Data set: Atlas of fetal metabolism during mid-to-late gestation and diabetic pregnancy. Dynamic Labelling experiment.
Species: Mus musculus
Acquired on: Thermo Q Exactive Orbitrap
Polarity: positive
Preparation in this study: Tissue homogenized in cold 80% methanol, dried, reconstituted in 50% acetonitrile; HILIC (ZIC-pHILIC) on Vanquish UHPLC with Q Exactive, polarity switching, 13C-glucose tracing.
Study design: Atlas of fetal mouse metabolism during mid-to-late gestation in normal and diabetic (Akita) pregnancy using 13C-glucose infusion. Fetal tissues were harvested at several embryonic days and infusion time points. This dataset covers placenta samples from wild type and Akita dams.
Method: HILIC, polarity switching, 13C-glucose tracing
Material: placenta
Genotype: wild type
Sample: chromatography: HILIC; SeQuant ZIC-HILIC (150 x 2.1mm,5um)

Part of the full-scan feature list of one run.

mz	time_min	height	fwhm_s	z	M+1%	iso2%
241.0637	13.58	2.5e4	17	-	-	-
259.0744	13.58	1.9e4	20	-	-	-
114.1025	13.58	1.8e4	23	-	-	-
325.0455	13.58	1.5e4	17	-	-	-
235.0560	13.58	1.4e4	20	-	-	-
175.1331	13.58	1.2e4	26	-	-	-
212.0807	13.58	1.1e4	23	-	-	-
180.0735	13.58	1.0e4	17	-	-	-
365.0378	13.58	8.3e3	13	-	-	-
175.0952	13.58	7.9e3	23	-	-	-
184.9192	13.58	5.4e3	66	-	-	-
146.9251	13.58	5.4e3	168	-	-	-
187.1070	13.58	5.0e3	36	-	-	-
157.1218	13.58	4.5e3	37	-	-	-
175.1514	13.58	4.1e3	17	-	-	-
339.3434	13.58	4.0e3	36	-	-	-
185.1169	13.58	3.9e3	36	-	-	-
153.0653	13.58	3.6e3	50	-	-	-
97.0758	13.58	2.6e3	37	-	-	-
234.9168	13.63	4.8e4	199	-	-	-
168.9456	13.63	2.8e4	229	-	-	-
175.1308	13.63	1.5e4	33	-	-	-
198.1120	13.63	5.9e3	166	-	-	-
219.9822	13.63	5.4e3	40	-	-	-
228.1224	13.63	4.1e3	156	-	-	-
290.8829	13.69	8.0e3	107	-	-	-
344.2262	13.69	4.3e3	134	-	-	-
266.9136	13.74	9.4e3	161	-	-	-
420.3171	13.74	6.7e3	123	-	-	-
344.8904	13.74	6.1e3	77	-	-	-
154.0438	13.74	4.8e3	60	-	-	-
366.8719	13.74	4.6e3	53	-	-	-
104.1008	13.79	4.5e4	20	-	-	-
104.1137	13.79	3.4e4	27	-	-	-
186.9114	13.79	2.2e4	151	-	-	-
104.1147	13.79	1.7e4	26	-	-	-
226.9036	13.79	1.3e4	148	-	-	-
148.0963	13.79	1.2e4	46	-	-	-
250.8909	13.79	9.1e3	168	-	-	-
104.0221	13.79	8.1e3	23	-	-	-
104.0937	13.79	7.8e3	27	-	-	-
266.8958	13.79	7.4e3	87	-	-	-
362.0216	13.79	7.2e3	63	-	-	-
104.1920	13.79	6.3e3	23	-	-	-
108.0808	13.79	6.1e3	243	-	-	-
202.9330	13.79	5.6e3	229	-	-	-
99.0918	13.79	5.3e3	40	-	-	-
184.8882	13.79	4.6e3	39	-	-	-
97.0764	13.79	4.0e3	44	-	-	-
332.1841	13.79	3.2e3	74	-	-	-
104.1115	13.85	6.5e4	33	-	-	-
274.9092	13.85	3.0e4	164	-	-	-
340.8807	13.85	1.4e4	107	-	-	-
242.9064	13.85	8.2e3	195	-	-	-
404.8571	13.85	6.0e3	53	-	-	-
256.0580	13.85	5.4e3	410	-	-	-
396.9144	13.85	5.2e3	348	-	-	-
300.8838	13.85	5.1e3	178	-	-	-
326.8799	13.85	5.0e3	107	-	-	-
73.0653	13.85	2.8e3	46	-	-	-
100.0759	13.90	4.8e4	704	-	-	-
104.1126	13.90	3.4e4	30	-	-	-
104.0955	13.90	2.8e4	20	-	-	-
104.1174	13.90	2.2e4	26	-	-	-
104.0917	13.90	8.6e3	27	-	-	-
182.0840	13.90	8.5e3	30	-	-	-
104.1352	13.90	8.2e3	23	-	-	-
278.9019	13.90	6.5e3	195	-	-	-
424.8588	13.90	5.0e3	14	-	-	-
369.0216	13.90	3.7e3	105	-	-	-
104.1188	13.96	1.9e4	26	-	-	-
151.6251	13.96	1.0e4	26	-	-	-
317.9956	13.96	6.4e3	158	-	-	-
240.9175	13.96	4.2e3	163	-	-	-
380.8723	14.01	6.4e3	63	-	-	-
454.8681	14.01	5.2e3	291	-	-	-
280.0955	14.01	4.3e3	275	-	-	-
357.9878	14.01	4.2e3	161	-	-	-
279.0999	14.01	3.3e3	24	-	-	-
142.0260	14.01	2.7e3	31	-	-	-
104.0709	14.07	8.7e4	50	-	-	-
709.9317	14.07	7.5e3	37	-	-	-
332.8672	14.07	4.3e3	64	-	-	-
126.0660	14.07	3.3e3	159	-	-	-
198.1232	14.07	2.8e3	71	-	-	-
116.1069	14.12	8.1e3	47	-	-	-
339.3435	14.12	3.0e3	48	-	-	-
139.1226	14.18	4.1e3	166	-	-	-
292.0343	14.18	3.4e3	37	-	-	-
193.0016	14.18	2.9e3	24	-	-	-
120.0234	14.24	4.9e4	141	-	-	-
112.1080	14.24	7.7e3	31	-	-	-
115.0865	14.24	3.3e3	71	-	-	-
243.9357	14.24	2.7e3	27	-	-	-
89.1076	14.30	1.4e4	711	-	-	-
126.0546	14.30	3.4e3	31	-	-	-
202.8852	14.30	3.4e3	54	-	-	-
124.9373	14.30	3.2e3	122	-	-	-
112.1161	14.35	8.6e3	71	-	-	-
247.1776	14.35	5.8e3	24	-	-	-
